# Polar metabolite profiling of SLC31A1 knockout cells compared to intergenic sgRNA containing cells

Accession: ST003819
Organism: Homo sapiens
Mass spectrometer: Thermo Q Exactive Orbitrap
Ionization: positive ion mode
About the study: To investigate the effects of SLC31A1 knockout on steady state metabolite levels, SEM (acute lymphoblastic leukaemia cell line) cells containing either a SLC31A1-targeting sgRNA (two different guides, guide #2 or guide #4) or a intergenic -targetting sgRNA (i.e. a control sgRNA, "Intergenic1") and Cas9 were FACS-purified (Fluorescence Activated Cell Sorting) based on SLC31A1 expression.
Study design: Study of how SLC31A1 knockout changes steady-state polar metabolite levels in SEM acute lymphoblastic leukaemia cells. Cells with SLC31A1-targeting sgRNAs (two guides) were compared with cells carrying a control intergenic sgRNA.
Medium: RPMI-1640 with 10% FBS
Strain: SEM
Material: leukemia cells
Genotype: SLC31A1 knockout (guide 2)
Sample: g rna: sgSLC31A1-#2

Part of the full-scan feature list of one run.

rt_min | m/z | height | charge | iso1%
5.68 | 760.582 | 3.7e5 | - | -
5.68 | 206.102 | 2.4e5 | - | -
5.68 | 139.126 | 2.0e5 | - | -
5.68 | 201.052 | 2.0e5 | - | -
5.68 | 192.077 | 1.3e5 | - | -
5.69 | 289.136 | 4.8e5 | - | -
5.69 | 85.076 | 2.9e5 | - | -
5.69 | 789.617 | 1.6e5 | - | -
5.71 | 215.046 | 4.4e5 | - | -
5.71 | 169.049 | 3.3e5 | - | -
5.71 | 260.113 | 2.1e5 | - | -
5.71 | 192.096 | 1.3e5 | - | -
5.73 | 76.076 | 3.4e5 | - | -
5.75 | 151.039 | 5.7e5 | - | -
5.75 | 238.071 | 5.5e5 | 1 | 13
5.75 | 156.065 | 4.7e5 | - | -
5.75 | 140.071 | 2.6e5 | - | -
5.75 | 123.044 | 2.1e5 | - | -
5.75 | 179.034 | 1.8e5 | - | -
5.75 | 85.028 | 1.8e5 | - | -
5.75 | 207.149 | 1.3e5 | - | -
5.75 | 430.000 | 1.2e5 | - | -
5.77 | 129.105 | 9.7e5 | - | -
5.77 | 174.076 | 6.6e5 | - | -
5.77 | 318.118 | 6.4e5 | 1 | 14
5.77 | 193.134 | 4.2e5 | - | -
5.77 | 144.065 | 3.4e5 | - | -
5.77 | 385.160 | 2.0e5 | - | -
5.77 | 141.055 | 1.9e5 | - | -
5.77 | 212.105 | 1.9e5 | - | -
5.77 | 227.055 | 1.9e5 | - | -
5.77 | 190.071 | 1.8e5 | - | -
5.77 | 107.049 | 1.4e5 | - | -
5.77 | 236.076 | 1.3e5 | - | -
5.77 | 296.060 | 1.3e5 | - | -
5.79 | 237.037 | 5.4e5 | - | -
5.79 | 170.045 | 1.7e5 | - | -
5.79 | 138.055 | 1.5e5 | - | -
5.79 | 253.011 | 1.3e5 | - | -
5.79 | 239.066 | 1.3e5 | - | -
